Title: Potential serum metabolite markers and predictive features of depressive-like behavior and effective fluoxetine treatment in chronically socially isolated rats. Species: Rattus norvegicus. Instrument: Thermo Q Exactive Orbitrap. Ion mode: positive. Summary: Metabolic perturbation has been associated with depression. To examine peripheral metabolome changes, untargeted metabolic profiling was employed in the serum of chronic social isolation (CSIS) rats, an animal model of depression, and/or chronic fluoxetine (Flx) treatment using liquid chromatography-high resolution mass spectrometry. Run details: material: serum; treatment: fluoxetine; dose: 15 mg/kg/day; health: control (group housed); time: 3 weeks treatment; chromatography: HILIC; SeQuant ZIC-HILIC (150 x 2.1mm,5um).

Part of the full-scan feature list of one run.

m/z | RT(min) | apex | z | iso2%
75.100 | 6.16 | 3.8e4 | - | -
595.286 | 6.16 | 3.5e4 | - | -
97.039 | 6.16 | 2.8e4 | - | -
105.044 | 6.16 | 2.3e4 | - | -
342.263 | 6.21 | 5.6e5 | 1 | -
365.191 | 6.21 | 1.7e5 | - | -
290.123 | 6.21 | 1.1e5 | - | -
202.143 | 6.21 | 1.1e5 | - | -
168.102 | 6.21 | 8.2e4 | - | -
208.060 | 6.21 | 5.5e4 | - | -
100.112 | 6.21 | 5.2e4 | - | -
641.219 | 6.21 | 2.8e4 | - | -
123.080 | 6.21 | 2.7e4 | - | -
176.128 | 6.27 | 8.9e5 | 1 | -
221.036 | 6.27 | 4.4e5 | - | -
373.109 | 6.27 | 1.5e5 | - | -
223.033 | 6.27 | 1.2e5 | - | -
206.048 | 6.27 | 3.9e4 | - | -
84.081 | 6.32 | 5.1e5 | - | -
156.138 | 6.32 | 4.2e5 | 1 | -
150.091 | 6.32 | 3.7e5 | - | -
174.148 | 6.32 | 2.2e5 | - | -
258.206 | 6.32 | 8.0e4 | - | -
269.095 | 6.32 | 7.8e4 | - | -
384.050 | 6.32 | 3.7e4 | - | -
251.185 | 6.32 | 3.5e4 | - | -
221.128 | 6.32 | 3.0e4 | - | -
326.377 | 6.32 | 3.0e4 | - | -
122.084 | 6.32 | 2.9e4 | - | -
144.982 | 6.38 | 1.3e6 | - | -
74.096 | 6.38 | 7.5e5 | - | -
116.107 | 6.38 | 6.5e5 | - | -
120.081 | 6.38 | 5.9e5 | - | -
124.087 | 6.38 | 2.1e5 | - | -
250.143 | 6.38 | 2.0e5 | - | -
96.044 | 6.38 | 7.1e4 | - | -
254.104 | 6.38 | 6.1e4 | - | -
238.111 | 6.38 | 5.9e4 | - | -
742.534 | 6.38 | 5.4e4 | - | -
740.518 | 6.38 | 5.2e4 | - | -
143.118 | 6.38 | 4.8e4 | - | -
160.133 | 6.38 | 4.5e4 | - | -
110.060 | 6.38 | 4.4e4 | - | -
239.148 | 6.38 | 4.3e4 | - | -
165.046 | 6.38 | 4.2e4 | - | -
130.061 | 6.38 | 4.1e4 | - | -
168.123 | 6.38 | 3.6e4 | - | -
92.037 | 6.38 | 3.4e4 | - | -
391.283 | 6.38 | 3.2e4 | - | -
109.071 | 6.38 | 3.2e4 | - | -
124.058 | 6.38 | 3.0e4 | - | -
105.045 | 6.38 | 2.9e4 | - | -
314.232 | 6.43 | 9.9e5 | 1 | -
211.069 | 6.43 | 5.8e5 | 1 | -
210.087 | 6.43 | 2.5e5 | - | -
191.062 | 6.43 | 1.9e5 | - | -
141.010 | 6.43 | 1.9e5 | - | -
160.096 | 6.43 | 1.9e5 | - | -
175.086 | 6.43 | 1.6e5 | - | -
193.059 | 6.43 | 5.9e4 | - | -
480.277 | 6.49 | 1.3e6 | 1 | -
516.298 | 6.49 | 8.0e5 | 1 | -
498.287 | 6.49 | 2.2e5 | - | -
809.444 | 6.49 | 2.1e5 | 1 | -
538.279 | 6.49 | 1.6e5 | - | -
125.107 | 6.49 | 1.5e5 | - | -
647.392 | 6.49 | 1.1e5 | - | -
690.503 | 6.49 | 3.6e4 | - | -
238.062 | 6.54 | 1.5e6 | 1 | 30
436.159 | 6.54 | 5.9e5 | - | -
158.154 | 6.54 | 4.7e5 | - | -
193.041 | 6.54 | 3.7e5 | - | -
358.185 | 6.54 | 2.9e5 | - | -
236.083 | 6.54 | 1.7e5 | - | -
186.185 | 6.54 | 1.5e5 | - | -
97.076 | 6.54 | 1.5e5 | - | -
195.038 | 6.54 | 1.3e5 | - | -
111.055 | 6.54 | 1.1e5 | - | -
172.133 | 6.54 | 1.1e5 | - | -
172.096 | 6.54 | 8.2e4 | - | -
328.320 | 6.54 | 8.2e4 | - | -
300.216 | 6.54 | 4.3e4 | - | -
716.519 | 6.54 | 4.1e4 | - | -
288.154 | 6.54 | 3.5e4 | - | -
242.174 | 6.60 | 9.7e5 | - | -
128.107 | 6.60 | 8.6e5 | 1 | -
312.110 | 6.60 | 5.4e5 | 1 | 5
142.122 | 6.60 | 4.3e5 | - | -
167.069 | 6.60 | 3.5e5 | - | -
358.112 | 6.60 | 3.2e5 | - | -
149.046 | 6.60 | 2.7e5 | - | -
218.138 | 6.60 | 2.4e5 | - | -
220.081 | 6.60 | 1.9e5 | - | -
128.062 | 6.60 | 1.1e5 | - | -
289.154 | 6.60 | 8.7e4 | - | -
109.076 | 6.60 | 6.2e4 | - | -
188.091 | 6.60 | 5.8e4 | - | -
115.075 | 6.60 | 3.5e4 | - | -
251.047 | 6.60 | 2.9e4 | - | -
166.086 | 6.65 | 1.5e6 | 1 | 4
177.046 | 6.65 | 1.4e6 | 1 | 34
120.081 | 6.65 | 1.3e6 | 1 | -
205.041 | 6.65 | 1.1e6 | 1 | 36
166.041 | 6.65 | 8.1e5 | 1 | 34
125.015 | 6.65 | 7.7e5 | 1 | 31
116.070 | 6.65 | 7.2e5 | 1 | -
151.031 | 6.65 | 6.7e5 | 1 | 28
223.051 | 6.65 | 6.6e5 | 1 | 40
200.164 | 6.65 | 5.9e5 | - | -
213.123 | 6.65 | 4.9e5 | 1 | -
142.077 | 6.65 | 4.4e5 | 1 | -
222.068 | 6.65 | 4.2e5 | 1 | 32
138.995 | 6.65 | 4.0e5 | - | -
115.054 | 6.65 | 3.2e5 | - | -
64.016 | 6.65 | 3.2e5 | - | -
163.031 | 6.65 | 3.1e5 | - | -
166.053 | 6.65 | 2.9e5 | - | -
141.070 | 6.65 | 2.6e5 | - | -
456.330 | 6.65 | 2.2e5 | - | -
129.104 | 6.65 | 2.0e5 | - | -
176.113 | 6.65 | 1.9e5 | - | -
116.062 | 6.65 | 1.8e5 | - | -
179.025 | 6.65 | 1.4e5 | - | -
117.070 | 6.65 | 1.3e5 | - | -
181.041 | 6.65 | 1.2e5 | - | -
140.991 | 6.65 | 1.1e5 | - | -
165.027 | 6.65 | 1.0e5 | - | -
180.021 | 6.65 | 9.8e4 | - | -
241.076 | 6.65 | 9.0e4 | - | -
60.019 | 6.65 | 8.8e4 | - | -
152.026 | 6.65 | 8.7e4 | - | -
172.956 | 6.65 | 8.0e4 | - | -
182.096 | 6.65 | 7.6e4 | - | -
162.023 | 6.65 | 7.4e4 | - | -
170.072 | 6.65 | 7.1e4 | - | -
122.027 | 6.65 | 6.9e4 | - | -
225.123 | 6.65 | 6.4e4 | - | -
294.227 | 6.65 | 3.9e4 | - | -
183.038 | 6.65 | 3.9e4 | - | -
232.154 | 6.65 | 3.8e4 | - | -
338.341 | 6.65 | 3.7e4 | - | -
85.039 | 6.65 | 3.7e4 | - | -
154.023 | 6.65 | 3.3e4 | - | -
154.050 | 6.65 | 3.2e4 | - | -
103.063 | 6.65 | 2.5e4 | - | -
219.174 | 6.71 | 1.5e6 | - | -
218.113 | 6.71 | 1.5e6 | - | -
184.063 | 6.71 | 1.3e6 | - | -
74.060 | 6.71 | 1.0e6 | - | -
201.087 | 6.71 | 9.9e5 | 1 | -
159.076 | 6.71 | 7.1e5 | - | -
457.184 | 6.71 | 6.8e5 | - | -
342.336 | 6.71 | 6.5e5 | 1 | -
224.095 | 6.71 | 3.8e5 | - | -
370.367 | 6.71 | 3.0e5 | - | -
366.336 | 6.71 | 2.6e5 | 1 | -
188.128 | 6.71 | 2.4e5 | - | -
459.180 | 6.71 | 2.4e5 | - | -
130.122 | 6.71 | 2.2e5 | - | -
88.112 | 6.71 | 1.8e5 | - | -
130.050 | 6.71 | 1.7e5 | - | -
435.205 | 6.71 | 1.4e5 | - | -
312.216 | 6.71 | 1.4e5 | - | -
390.336 | 6.71 | 1.3e5 | - | -
113.071 | 6.71 | 1.3e5 | - | -
368.351 | 6.71 | 1.1e5 | - | -
213.982 | 6.71 | 1.1e5 | - | -
321.126 | 6.71 | 9.7e4 | - | -
114.055 | 6.71 | 9.7e4 | - | -
83.040 | 6.71 | 9.5e4 | - | -
368.424 | 6.71 | 8.2e4 | - | -
144.138 | 6.71 | 7.5e4 | - | -
156.042 | 6.71 | 4.9e4 | - | -
298.346 | 6.71 | 4.8e4 | - | -
230.175 | 6.71 | 4.0e4 | - | -
356.351 | 6.71 | 3.6e4 | - | -
215.979 | 6.71 | 3.5e4 | - | -
199.180 | 6.71 | 3.2e4 | - | -
96.057 | 6.71 | 3.2e4 | - | -
169.977 | 6.71 | 3.0e4 | - | -
101.072 | 6.71 | 2.4e4 | - | -
209.138 | 6.71 | 2.3e4 | - | -
216.159 | 6.76 | 6.1e5 | - | -
286.200 | 6.76 | 4.3e5 | 1 | -
158.117 | 6.76 | 3.1e5 | - | -
271.092 | 6.76 | 1.2e5 | - | -
827.588 | 6.76 | 1.1e5 | - | -
83.050 | 6.76 | 1.1e5 | - | -
155.118 | 6.76 | 4.6e4 | - | -
180.989 | 6.76 | 3.5e4 | - | -
133.063 | 6.76 | 3.5e4 | - | -
84.057 | 6.82 | 1.1e6 | - | -
130.086 | 6.82 | 6.1e5 | - | -
804.588 | 6.82 | 3.2e5 | 1 | -
806.604 | 6.82 | 2.7e5 | - | -
274.200 | 6.82 | 2.4e5 | 1 | -
274.110 | 6.82 | 1.9e5 | - | -
83.080 | 6.82 | 1.4e5 | - | -
322.091 | 6.82 | 9.9e4 | - | -
186.148 | 6.82 | 9.5e4 | - | -
152.070 | 6.82 | 8.9e4 | - | -
216.068 | 6.82 | 5.6e4 | - | -
229.118 | 6.82 | 4.4e4 | - | -
107.060 | 6.82 | 3.3e4 | - | -
808.545 | 6.82 | 3.3e4 | - | -
302.304 | 6.87 | 1.4e6 | - | -
780.588 | 6.87 | 8.8e5 | 1 | -
776.556 | 6.87 | 7.5e5 | 1 | -
748.526 | 6.87 | 7.3e5 | 1 | -
778.572 | 6.87 | 5.6e5 | 1 | -
458.177 | 6.87 | 3.7e5 | - | -
774.541 | 6.87 | 3.3e5 | - | -
808.618 | 6.87 | 2.1e5 | 1 | -
284.330 | 6.87 | 1.5e5 | - | -
145.049 | 6.87 | 1.1e5 | - | -
61.041 | 6.87 | 7.4e4 | - | -
156.102 | 6.87 | 4.3e4 | - | -
182.009 | 6.87 | 4.1e4 | - | -
256.101 | 6.87 | 3.2e4 | - | -
340.102 | 6.93 | 1.2e6 | 1 | -
533.324 | 6.93 | 1.2e6 | 1 | -
724.526 | 6.93 | 1.1e6 | 1 | 16
887.562 | 6.93 | 7.3e5 | 1 | 18
286.152 | 6.93 | 6.5e5 | - | -
262.128 | 6.93 | 6.0e5 | - | -
300.198 | 6.93 | 2.6e5 | - | -
160.097 | 6.93 | 2.6e5 | - | -
792.552 | 6.93 | 2.2e5 | 1 | -
114.091 | 6.93 | 2.1e5 | - | -
516.298 | 6.93 | 2.0e5 | - | -
85.067 | 6.93 | 1.7e5 | - | -
625.517 | 6.93 | 1.5e5 | 1 | -
244.117 | 6.93 | 1.4e5 | - | -
738.541 | 6.93 | 1.3e5 | - | -
216.123 | 6.93 | 1.1e5 | - | -
272.185 | 6.93 | 9.3e4 | - | -
164.070 | 6.93 | 7.0e4 | - | -
790.534 | 6.93 | 5.0e4 | - | -
369.351 | 6.93 | 4.2e4 | - | -
876.557 | 6.99 | 1.1e6 | 1 | -
599.502 | 6.99 | 5.5e5 | 1 | -
766.536 | 6.99 | 5.3e5 | 1 | -
764.520 | 6.99 | 3.8e5 | 1 | -
298.114 | 6.99 | 3.7e5 | - | -
890.573 | 6.99 | 2.1e5 | 1 | -
859.530 | 6.99 | 1.9e5 | 1 | -
274.183 | 6.99 | 1.4e5 | - | -
754.535 | 6.99 | 1.1e5 | - | -
83.080 | 6.99 | 1.1e5 | - | -
613.518 | 6.99 | 1.0e5 | - | -
83.040 | 6.99 | 8.8e4 | - | -
244.190 | 6.99 | 6.2e4 | - | -
209.128 | 6.99 | 3.1e4 | - | -
740.521 | 7.04 | 1.0e6 | 1 | -
754.569 | 7.04 | 4.5e5 | 1 | 18
242.094 | 7.04 | 3.3e5 | - | -
782.602 | 7.04 | 2.7e5 | 1 | -
728.557 | 7.04 | 1.5e5 | - | -
794.567 | 7.04 | 1.3e5 | 1 | -
244.091 | 7.04 | 8.9e4 | - | -
810.634 | 7.04 | 8.0e4 | - | -
862.546 | 7.04 | 5.3e4 | - | -
277.085 | 7.04 | 3.5e4 | - | -
822.596 | 7.04 | 2.9e4 | - | -
742.536 | 7.10 | 9.3e5 | 1 | -
880.588 | 7.10 | 6.4e5 | 1 | 17
301.139 | 7.10 | 6.0e5 | - | -
603.534 | 7.10 | 4.6e5 | 1 | -
885.546 | 7.10 | 3.6e5 | 1 | -
796.583 | 7.10 | 2.7e5 | 1 | 21
442.352 | 7.10 | 2.4e5 | 1 | -
601.518 | 7.10 | 1.5e5 | 1 | -
702.541 | 7.10 | 1.4e5 | - | -
283.128 | 7.10 | 9.6e4 | - | -
738.505 | 7.10 | 8.2e4 | - | -
784.546 | 7.10 | 7.1e4 | - | -
108.057 | 7.10 | 5.3e4 | - | -
780.515 | 7.10 | 2.6e4 | - | -
74.096 | 7.16 | 1.1e6 | - | -
74.060 | 7.16 | 8.3e5 | - | -
852.557 | 7.16 | 7.7e5 | 1 | 29
575.502 | 7.16 | 4.4e5 | 1 | -
275.175 | 7.16 | 3.5e5 | - | -
444.368 | 7.16 | 2.7e5 | 1 | -
258.169 | 7.16 | 2.5e5 | - | -
835.531 | 7.16 | 2.1e5 | 1 | 29
134.081 | 7.16 | 1.8e5 | - | -
857.514 | 7.16 | 1.5e5 | 1 | -
440.336 | 7.16 | 1.1e5 | - | -
730.572 | 7.16 | 1.1e5 | - | -
85.027 | 7.16 | 8.9e4 | - | -
84.081 | 7.21 | 1.3e6 | - | -
279.170 | 7.21 | 1.1e6 | - | -
294.169 | 7.21 | 4.9e5 | - | -
416.336 | 7.21 | 3.6e5 | - | -
330.227 | 7.21 | 2.3e5 | - | -
772.582 | 7.21 | 2.1e5 | 1 | -
292.157 | 7.21 | 2.1e5 | - | -
386.289 | 7.21 | 1.8e5 | - | -
146.117 | 7.21 | 1.5e5 | - | -
863.561 | 7.21 | 1.5e5 | 1 | -
198.149 | 7.21 | 1.3e5 | - | -
87.091 | 7.21 | 1.3e5 | - | -
465.204 | 7.21 | 1.2e5 | - | -
192.159 | 7.21 | 1.0e5 | - | -
130.065 | 7.21 | 9.5e4 | - | -
861.545 | 7.21 | 9.4e4 | - | -
758.603 | 7.21 | 9.3e4 | - | -
577.516 | 7.21 | 8.9e4 | - | -
83.074 | 7.21 | 6.8e4 | - | -
760.617 | 7.21 | 5.2e4 | - | -
714.504 | 7.21 | 4.8e4 | - | -
146.081 | 7.21 | 4.6e4 | - | -
758.529 | 7.21 | 4.3e4 | - | -
237.159 | 7.21 | 3.6e4 | - | -
267.115 | 7.26 | 1.4e6 | 1 | -
266.138 | 7.26 | 1.3e6 | - | -
143.126 | 7.26 | 1.1e6 | - | -
318.124 | 7.26 | 9.4e5 | - | -
202.143 | 7.26 | 5.4e5 | - | -
84.044 | 7.26 | 3.3e5 | - | -
388.305 | 7.26 | 2.6e5 | - | -
294.100 | 7.26 | 2.3e5 | - | -
70.065 | 7.26 | 2.0e5 | - | -
192.069 | 7.26 | 1.7e5 | - | -
276.089 | 7.26 | 9.8e4 | - | -
228.195 | 7.26 | 8.8e4 | - | -
124.075 | 7.26 | 8.4e4 | - | -
384.346 | 7.26 | 6.4e4 | - | -
136.075 | 7.26 | 6.3e4 | - | -
692.520 | 7.26 | 6.0e4 | - | -
239.148 | 7.26 | 5.3e4 | - | -
225.123 | 7.26 | 4.0e4 | - | -
371.315 | 7.26 | 3.7e4 | - | -
71.013 | 7.26 | 3.5e4 | - | -
122.084 | 7.26 | 3.1e4 | - | -
99.080 | 7.32 | 7.2e5 | - | -
328.211 | 7.32 | 3.3e5 | - | -
218.084 | 7.32 | 2.8e5 | - | -
261.123 | 7.32 | 1.8e5 | - | -
170.081 | 7.32 | 1.3e5 | - | -
216.159 | 7.32 | 1.2e5 | - | -
883.529 | 7.32 | 1.1e5 | - | -
117.103 | 7.32 | 9.3e4 | - | -
131.162 | 7.32 | 5.3e4 | - | -
178.122 | 7.32 | 5.3e4 | - | -
188.070 | 7.32 | 4.8e4 | - | -
245.185 | 7.38 | 1.3e6 | 1 | -
267.145 | 7.38 | 9.2e5 | - | -
88.076 | 7.38 | 5.0e5 | - | -
364.138 | 7.38 | 4.1e5 | - | -
186.149 | 7.38 | 3.5e5 | - | -
356.133 | 7.38 | 2.7e5 | - | -
174.112 | 7.38 | 2.4e5 | - | -
128.107 | 7.38 | 2.0e5 | - | -
299.138 | 7.38 | 1.9e5 | - | -
152.037 | 7.38 | 1.1e5 | - | -
168.138 | 7.38 | 7.2e4 | - | -
121.064 | 7.38 | 7.1e4 | - | -
71.049 | 7.38 | 6.6e4 | - | -
166.053 | 7.43 | 1.3e6 | - | -
224.095 | 7.43 | 9.3e5 | - | -
118.122 | 7.43 | 8.1e5 | 1 | -
316.211 | 7.43 | 5.1e5 | - | -
146.060 | 7.43 | 3.0e5 | - | -
832.510 | 7.43 | 2.5e5 | 1 | 27
360.273 | 7.43 | 1.6e5 | - | -
152.047 | 7.43 | 8.6e4 | - | -
126.022 | 7.43 | 6.2e4 | - | -
135.091 | 7.43 | 5.7e4 | - | -
103.955 | 7.43 | 5.4e4 | - | -
172.956 | 7.43 | 4.5e4 | - | -
206.084 | 7.43 | 4.3e4 | - | -
153.102 | 7.43 | 4.2e4 | - | -
132.107 | 7.43 | 3.1e4 | - | -
144.982 | 7.49 | 1.3e6 | - | -
173.081 | 7.49 | 4.1e5 | - | -
85.028 | 7.49 | 3.5e5 | - | -
85.028 | 7.49 | 3.4e5 | - | -
617.233 | 7.49 | 2.2e5 | - | -
134.117 | 7.49 | 2.0e5 | - | -
174.149 | 7.49 | 1.3e5 | - | -
172.169 | 7.49 | 1.2e5 | - | -
154.086 | 7.49 | 9.8e4 | - | -
162.112 | 7.49 | 7.7e4 | - | -
89.506 | 7.49 | 6.8e4 | - | -
212.149 | 7.49 | 6.1e4 | - | -
201.991 | 7.49 | 5.6e4 | - | -
226.011 | 7.49 | 5.2e4 | - | -
303.190 | 7.49 | 4.3e4 | - | -
199.180 | 7.49 | 3.4e4 | - | -
158.096 | 7.49 | 3.3e4 | - | -
812.542 | 7.54 | 9.4e5 | 1 | -
335.021 | 7.54 | 3.6e5 | - | -
414.978 | 7.54 | 3.3e5 | - | -
258.134 | 7.54 | 2.9e5 | - | -
431.096 | 7.54 | 2.8e5 | - | -
99.091 | 7.54 | 2.4e5 | - | -
83.051 | 7.54 | 1.8e5 | - | -
83.040 | 7.54 | 1.7e5 | - | -
